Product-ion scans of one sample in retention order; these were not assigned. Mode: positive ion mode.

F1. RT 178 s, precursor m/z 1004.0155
567.2941[0.061]
574.2184[0.097]
780.4767[0.106]
810.7866[0.083]
811.5938[0.126]
843.6257[0.057]
922.0107[0.050]
925.6921[0.059]
933.9825[0.047]
943.8552[0.077]
943.9874[1.000]
944.3072[0.051]
944.9918[0.277]
945.9974[0.047]

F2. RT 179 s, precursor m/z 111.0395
77.9960[0.406]
79.0201[0.492]
96.0066[0.828]
98.0349[1.000]
99.1297[0.164]
103.0442[0.109]
109.0361[0.742]

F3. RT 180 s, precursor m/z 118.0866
99.9431[0.154]
118.0865[1.000]

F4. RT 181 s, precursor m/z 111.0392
87.0021[1.000]
92.9854[0.500]
96.0109[0.858]
97.0247[0.867]

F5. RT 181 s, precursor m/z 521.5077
354.9020[0.309]
398.3528[0.313]
400.8589[0.364]
401.9407[0.324]
432.3241[0.375]
442.8542[0.349]
453.9602[0.342]
498.4920[1.000]
498.9873[0.411]
500.1497[0.324]
505.1441[0.367]
507.5025[0.466]
516.5173[0.422]
520.0031[0.345]

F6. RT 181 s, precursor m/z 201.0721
191.9427[0.221]
201.0741[1.000]

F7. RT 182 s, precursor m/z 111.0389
79.0170[0.168]
88.0241[0.580]
90.9486[0.398]
97.0272[1.000]
99.0149[0.336]

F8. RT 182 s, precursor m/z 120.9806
84.9582[0.710]
97.9848[0.094]
102.9704[1.000]
117.9603[0.224]
120.9846[0.318]

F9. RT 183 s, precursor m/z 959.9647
337.1081[0.128]
489.4794[0.120]
498.1786[0.107]
628.7134[0.103]
701.7873[0.089]
710.6757[0.114]
711.7097[0.129]
789.8603[0.140]
800.7300[0.096]
829.9911[0.092]
894.7319[0.145]
940.9793[0.096]
957.9731[0.258]
959.9667[1.000]

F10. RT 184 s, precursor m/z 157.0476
116.9680[0.043]
117.1294[0.206]
120.9840[0.149]
125.9753[0.051]
143.1725[0.071]
157.0485[1.000]

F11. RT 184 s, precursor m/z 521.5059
226.9193[0.294]
316.8582[0.291]
334.8758[0.252]
387.8948[0.300]
407.8589[0.300]
409.9128[0.256]
430.3291[0.300]
456.8165[0.310]
498.4992[0.652]
498.9630[0.278]
507.4968[1.000]
508.0157[0.383]
508.9290[0.383]
516.5175[0.444]

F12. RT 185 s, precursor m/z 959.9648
349.8611[0.117]
657.1830[0.060]
678.9871[0.081]
686.8157[0.061]
747.6485[0.071]
762.1049[0.076]
791.6747[0.081]
797.1921[0.077]
805.6537[0.081]
922.0355[0.088]
924.0040[0.061]
945.0063[0.060]
957.9973[0.088]
959.9654[1.000]

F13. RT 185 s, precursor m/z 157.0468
102.9711[0.339]
134.9791[0.477]
139.9573[0.059]
157.0472[1.000]

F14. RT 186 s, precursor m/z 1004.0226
446.4400[0.143]
494.9228[0.133]
535.4917[0.150]
774.5807[0.280]
789.9408[0.131]
857.3091[0.158]
867.5122[0.137]
876.2921[0.150]
907.5971[0.154]
941.6312[0.131]
943.9933[1.000]
944.0997[0.188]
944.9866[0.583]
951.1235[0.131]

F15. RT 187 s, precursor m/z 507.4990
100.0757[0.147]
175.9874[0.185]
331.2089[0.185]
359.8813[0.270]
361.8710[0.175]
365.3473[0.265]
378.8245[0.187]
453.9352[0.163]
480.4879[0.168]
482.8817[0.218]
498.5003[0.232]
499.0026[0.289]
504.9517[0.187]
507.4923[1.000]

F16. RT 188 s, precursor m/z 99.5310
79.0158[0.247]
97.0304[1.000]

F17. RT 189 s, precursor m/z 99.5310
88.0244[1.000]
97.0265[0.460]

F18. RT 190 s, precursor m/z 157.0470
157.0455[1.000]

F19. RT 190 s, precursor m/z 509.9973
150.9716[0.248]
285.9700[0.281]
329.9781[0.340]
339.8832[0.294]
360.9397[0.272]
390.7584[0.281]
395.4821[0.306]
406.8771[0.248]
498.4913[0.697]
498.9961[0.485]
500.4765[0.248]
507.4945[1.000]
507.9936[0.315]
509.9924[0.252]

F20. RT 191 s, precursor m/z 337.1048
151.0914[0.084]
202.0523[0.112]
217.0919[0.160]
224.0828[0.116]
254.8761[0.080]
270.8815[0.163]
279.1477[0.106]
290.9643[0.089]
303.0761[0.100]
319.8900[0.086]
320.9080[0.077]
320.9686[0.084]
337.1058[1.000]

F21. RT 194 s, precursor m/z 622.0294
247.9275[0.057]
269.9349[0.060]
291.9537[0.063]
309.9491[0.078]
331.9530[0.083]
332.8781[0.065]
398.9728[0.064]
408.8669[0.058]
413.9793[0.101]
478.3228[0.078]
482.4425[0.057]
525.8367[0.057]
540.0132[0.103]
622.0270[1.000]

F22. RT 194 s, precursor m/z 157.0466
83.0190[0.251]
133.9817[0.323]
135.0132[0.193]
138.9902[0.178]
139.0499[0.296]
157.0495[1.000]

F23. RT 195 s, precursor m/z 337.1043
153.9128[0.091]
157.0458[0.085]
215.9952[0.097]
224.9238[0.177]
236.8769[0.101]
245.8700[0.087]
249.0708[0.064]
299.9185[0.094]
303.9138[0.167]
308.9048[0.035]
319.2887[0.074]
325.9551[0.106]
335.1393[0.042]
337.1036[1.000]

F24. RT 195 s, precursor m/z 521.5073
248.9204[0.310]
324.8796[0.278]
342.8179[0.256]
387.2664[0.307]
433.5029[0.383]
442.4463[0.332]
486.8787[0.271]
492.9921[0.284]
497.7879[0.351]
498.4929[0.837]
507.5067[1.000]
510.0019[0.259]
516.5149[0.422]
519.0434[0.246]

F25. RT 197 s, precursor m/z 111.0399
88.0209[0.306]
99.0130[1.000]
111.0417[0.908]

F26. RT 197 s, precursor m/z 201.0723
95.0904[0.279]
158.9723[0.287]
167.0448[0.168]
177.9742[0.159]
179.0229[0.126]
184.9722[0.231]
201.0732[1.000]

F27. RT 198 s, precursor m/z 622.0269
225.0271[0.069]
247.9408[0.098]
274.9341[0.119]
289.9496[0.094]
312.7488[0.059]
331.9562[0.090]
337.1056[0.072]
396.8291[0.069]
442.4837[0.061]
450.3217[0.059]
540.0005[0.087]
565.7766[0.059]
606.0024[0.059]
622.0278[1.000]

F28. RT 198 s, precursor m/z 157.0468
90.9747[0.193]
133.9816[0.485]
138.9893[0.176]
142.9837[0.395]
144.0131[0.479]
157.0475[1.000]

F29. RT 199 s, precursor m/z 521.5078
168.9784[0.188]
206.9959[0.206]
229.9221[0.176]
319.9331[0.333]
334.3180[0.229]
377.4620[0.186]
395.9437[0.180]
401.8869[0.222]
489.8873[0.206]
498.4959[0.563]
498.6070[0.198]
507.4987[1.000]
508.0022[0.300]
519.4946[0.196]

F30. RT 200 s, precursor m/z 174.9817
156.9831[0.187]
174.9830[1.000]

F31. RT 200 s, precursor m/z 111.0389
79.0194[0.517]
88.0214[0.722]
97.0286[1.000]
99.0109[0.494]

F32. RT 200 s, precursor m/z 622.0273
207.9605[0.070]
209.0735[0.075]
272.9279[0.056]
289.9387[0.123]
302.8752[0.057]
313.8430[0.102]
331.9438[0.079]
351.9602[0.057]
405.9504[0.091]
455.9789[0.108]
503.1551[0.070]
515.2775[0.063]
558.0219[0.067]
622.0329[1.000]

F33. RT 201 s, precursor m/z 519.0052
171.0125[0.197]
247.9369[0.234]
284.8622[0.219]
358.9064[0.182]
385.4662[0.195]
433.9362[0.299]
442.4962[0.216]
450.8596[0.234]
460.8461[0.238]
498.4874[0.433]
498.8724[0.223]
507.4994[1.000]
509.0086[0.245]
516.4923[0.199]

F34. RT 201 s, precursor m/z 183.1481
115.9641[0.050]
123.1148[0.289]
144.0019[0.308]
146.9940[0.248]
154.9615[0.462]
159.9693[1.000]
165.0161[0.280]
177.9919[0.289]
181.0134[0.053]
183.1457[0.563]

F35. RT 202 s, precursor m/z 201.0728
98.0068[0.102]
180.1104[0.029]
182.9715[0.103]
184.9710[0.016]
190.9490[0.091]
201.0737[1.000]

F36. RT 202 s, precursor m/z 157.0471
98.9775[0.135]
135.9164[0.032]
139.9719[0.143]
142.9819[0.184]
157.0449[1.000]

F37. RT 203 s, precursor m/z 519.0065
157.0836[0.134]
247.9296[0.134]
307.9287[0.154]
348.8346[0.143]
355.8616[0.259]
356.8087[0.176]
372.3210[0.189]
442.7258[0.159]
498.1903[0.133]
498.4887[0.279]
501.5170[0.151]
507.4977[1.000]
509.8428[0.134]
517.5034[0.146]

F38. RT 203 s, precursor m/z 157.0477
102.9692[0.184]
120.9756[0.210]
133.9811[0.286]
142.9862[0.244]
157.0480[1.000]

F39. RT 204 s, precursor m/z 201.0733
176.9860[0.185]
183.0269[0.261]
198.9286[0.169]
201.0748[1.000]

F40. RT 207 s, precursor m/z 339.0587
133.0564[0.190]
156.0148[0.228]
156.0799[0.181]
213.0018[0.208]
230.0498[0.172]
237.0556[0.345]
289.9917[0.330]
304.9899[0.219]
311.0818[0.766]
316.1928[0.202]
330.0480[0.260]
330.1521[0.246]
333.0044[0.181]
337.1062[1.000]

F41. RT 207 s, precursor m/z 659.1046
311.0806[0.406]
333.0833[0.185]
334.0038[0.150]
343.3722[0.192]
349.0358[1.000]
367.0437[0.178]
395.8477[0.176]
484.7682[0.214]
504.3691[0.139]
513.5828[0.146]
629.1072[0.138]
635.5210[0.153]
637.0767[0.160]
644.5106[0.357]

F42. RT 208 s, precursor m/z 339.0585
231.2001[0.108]
260.9167[0.150]
272.8781[0.124]
287.1472[0.152]
297.9012[0.245]
301.0623[0.082]
303.1766[0.114]
310.9050[0.160]
312.8738[0.032]
319.1026[0.148]
320.9046[0.112]
337.1070[1.000]

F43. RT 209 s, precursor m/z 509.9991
278.9288[0.135]
308.8287[0.129]
321.8525[0.180]
395.9837[0.133]
422.9979[0.154]
451.4962[0.126]
493.2840[0.140]
494.7451[0.140]
498.4934[0.780]
498.9771[0.125]
499.0099[0.236]
499.4943[0.139]
507.4969[1.000]
507.9928[0.248]

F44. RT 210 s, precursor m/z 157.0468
133.9790[0.207]
142.9887[0.192]
155.1023[0.082]
157.0481[1.000]

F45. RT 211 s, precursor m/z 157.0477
95.0843[0.081]
102.9741[0.116]
120.9771[0.032]
124.9749[0.114]
138.9884[0.174]
142.9834[0.159]
151.9993[0.195]
157.0455[1.000]

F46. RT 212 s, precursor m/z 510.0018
429.4458[0.096]
433.9525[0.083]
435.7758[0.089]
448.8709[0.103]
451.4896[0.083]
467.2157[0.096]
470.1350[0.112]
498.3899[0.106]
498.4920[0.917]
498.9892[0.174]
499.5497[0.116]
507.4183[0.107]
507.4968[1.000]
508.0077[0.196]

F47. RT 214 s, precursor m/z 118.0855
116.5237[0.092]
118.0864[1.000]

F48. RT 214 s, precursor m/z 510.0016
228.9067[0.254]
240.9904[0.282]
248.9287[0.257]
289.9446[0.259]
324.8168[0.352]
337.8337[0.285]
368.8743[0.337]
394.3947[0.245]
480.4689[0.308]
489.4875[0.311]
489.8001[0.331]
498.4913[1.000]
507.4974[0.804]
507.9932[0.478]

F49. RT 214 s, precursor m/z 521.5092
165.0280[0.180]
169.9805[0.142]
232.9224[0.204]
292.9085[0.184]
357.8513[0.164]
451.5154[0.147]
453.9486[0.260]
456.3194[0.140]
457.8093[0.191]
498.4889[0.300]
507.4994[1.000]
510.9152[0.147]
516.4933[0.256]
519.5299[0.152]

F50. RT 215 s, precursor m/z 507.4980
175.9857[0.167]
322.8892[0.160]
349.8506[0.161]
362.3599[0.172]
378.6618[0.161]
390.8612[0.152]
391.9010[0.145]
413.9105[0.154]
441.9922[0.191]
460.3620[0.145]
464.8846[0.263]
465.8736[0.152]
498.6538[0.160]
507.4989[1.000]

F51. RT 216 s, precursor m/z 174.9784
130.0555[0.730]
149.4814[1.000]

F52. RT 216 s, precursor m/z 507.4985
300.8933[0.163]
321.9299[0.185]
370.9209[0.166]
372.4044[0.195]
380.3831[0.176]
384.8121[0.198]
450.8311[0.187]
455.0180[0.155]
458.8170[0.180]
462.9933[0.170]
465.1357[0.208]
498.4947[1.000]
498.5568[0.163]
507.4988[0.972]

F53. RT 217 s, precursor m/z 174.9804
143.9794[0.219]
151.9774[0.111]
156.9804[0.235]
158.1403[0.030]
174.9803[1.000]

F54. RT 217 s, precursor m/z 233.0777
97.9925[0.094]
143.9997[0.107]
162.9678[0.110]
193.9543[0.084]
215.9987[0.083]
233.0762[1.000]

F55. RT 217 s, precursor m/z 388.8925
171.0574[0.345]
238.8733[0.337]
254.8886[0.424]
266.8539[0.392]
290.9163[0.298]
296.8536[0.396]
298.8376[0.349]
328.9184[0.569]
335.8572[0.373]
336.8984[0.298]
354.8810[0.400]
370.8827[0.416]
379.8962[0.329]
388.8906[1.000]

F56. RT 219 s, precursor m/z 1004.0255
370.8806[0.157]
690.8112[0.128]
749.6222[0.109]
760.7426[0.120]
761.1501[0.125]
831.6826[0.123]
875.2748[0.123]
901.9863[0.107]
943.9946[1.000]
944.0931[0.107]
944.2097[0.120]
944.9944[0.688]
946.0236[0.188]
947.0647[0.119]

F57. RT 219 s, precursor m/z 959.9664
608.6732[0.070]
662.7314[0.123]
760.8149[0.062]
785.7675[0.148]
791.1655[0.061]
818.6830[0.077]
840.1095[0.053]
859.6595[0.088]
881.7415[0.077]
897.9229[0.059]
901.9983[0.061]
902.8134[0.058]
916.6041[0.070]
959.9645[1.000]

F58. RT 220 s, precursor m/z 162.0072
84.9599[1.000]
116.9340[0.184]
122.1047[0.132]
125.9853[0.154]
143.9912[0.657]
149.0699[0.267]
162.0040[0.505]

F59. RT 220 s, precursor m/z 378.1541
163.0881[0.084]
208.9478[0.090]
212.9156[0.108]
216.1035[1.000]
217.1107[0.226]
218.1167[0.195]
232.0986[0.084]
255.0959[0.095]
292.8966[0.103]
293.8750[0.145]
327.8798[0.133]
331.2144[0.094]
333.1617[0.125]
357.9642[0.117]

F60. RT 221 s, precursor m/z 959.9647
321.9312[0.089]
337.1186[0.075]
339.2203[0.052]
520.5157[0.089]
571.6676[0.042]
676.7720[0.028]
730.8361[0.048]
753.3032[0.048]
807.8499[0.031]
829.1216[0.072]
832.8866[0.053]
844.9163[0.054]
846.1552[0.049]
959.9615[1.000]

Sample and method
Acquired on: maXis
Method: C18 reverse phase, ESI positive, maXis
Run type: pooled QC
Dataset: Shiseido skin samples
Keywords: skin, beauty products
Accession: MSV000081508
